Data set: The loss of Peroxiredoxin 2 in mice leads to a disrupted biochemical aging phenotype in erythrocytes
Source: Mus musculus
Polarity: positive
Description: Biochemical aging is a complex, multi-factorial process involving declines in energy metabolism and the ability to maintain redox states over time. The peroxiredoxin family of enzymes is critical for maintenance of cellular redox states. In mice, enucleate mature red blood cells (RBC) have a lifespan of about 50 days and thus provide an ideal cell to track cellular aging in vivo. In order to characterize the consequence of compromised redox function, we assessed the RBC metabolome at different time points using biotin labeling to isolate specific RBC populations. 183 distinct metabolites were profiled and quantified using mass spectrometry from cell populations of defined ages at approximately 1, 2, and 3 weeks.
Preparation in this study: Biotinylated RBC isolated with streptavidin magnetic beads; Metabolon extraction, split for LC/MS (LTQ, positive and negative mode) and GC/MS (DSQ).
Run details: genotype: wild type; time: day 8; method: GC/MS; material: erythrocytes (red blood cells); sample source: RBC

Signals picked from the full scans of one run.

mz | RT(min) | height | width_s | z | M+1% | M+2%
265.2 | 4.32 | 6.2e4 | 1 | - | - | -
295.3 | 4.32 | 6.0e4 | 2 | - | - | -
149.3 | 4.33 | 6.4e4 | 2 | - | - | -
146.5 | 4.34 | 1.5e5 | 2 | - | - | -
145.3 | 4.34 | 8.0e4 | 3 | - | - | -
100.1 | 4.34 | 1.3e5 | 1 | - | - | -
189.0 | 4.34 | 1.2e5 | 3 | - | - | -
69.9 | 4.34 | 8.3e4 | 1 | - | - | -
130.3 | 4.35 | 2.5e5 | 3 | - | - | -
172.9 | 4.35 | 8.1e4 | 2 | - | - | -
221.3 | 4.36 | 1.1e5 | 1 | 1 | 8 | -
67.0 | 4.37 | 2.5e5 | 1 | - | - | -
101.0 | 4.37 | 2.4e5 | 1 | - | - | -
57.1 | 4.37 | 2.3e5 | 2 | - | - | -
103.0 | 4.37 | 2.0e5 | 1 | - | - | -
102.1 | 4.37 | 2.0e5 | 1 | - | - | -
56.1 | 4.37 | 1.5e5 | 3 | - | - | -
88.8 | 4.37 | 1.4e5 | 1 | - | - | -
60.1 | 4.37 | 1.3e5 | 1 | - | - | -
53.2 | 4.37 | 1.1e5 | 1 | - | - | -
203.1 | 4.37 | 8.7e4 | 1 | - | - | -
51.5 | 4.37 | 8.7e4 | 3 | - | - | -
143.2 | 4.37 | 8.4e4 | 1 | - | - | -
51.0 | 4.37 | 6.5e4 | 2 | - | - | -
113.3 | 4.37 | 6.1e4 | 2 | - | - | -
52.1 | 4.37 | 2.5e5 | 2 | - | - | -
114.7 | 4.37 | 2.4e5 | 1 | - | - | -
132.2 | 4.37 | 2.1e5 | 1 | - | - | -
129.1 | 4.37 | 1.8e5 | 1 | - | - | -
70.1 | 4.37 | 1.8e5 | 1 | - | - | -
144.5 | 4.37 | 1.4e5 | 2 | - | - | -
218.1 | 4.37 | 6.5e4 | 2 | - | - | -
113.9 | 4.37 | 6.2e4 | 2 | - | - | -
85.0 | 4.37 | 6.0e4 | 2 | - | - | -
86.4 | 4.38 | 6.5e4 | 1 | - | - | -
206.6 | 4.39 | 1.8e5 | 1 | - | - | -
146.5 | 4.40 | 2.1e5 | 3 | - | - | -
120.1 | 4.41 | 1.4e5 | 2 | - | - | -
68.6 | 4.41 | 9.8e4 | 2 | - | - | -
143.2 | 4.42 | 6.9e4 | 1 | - | - | -
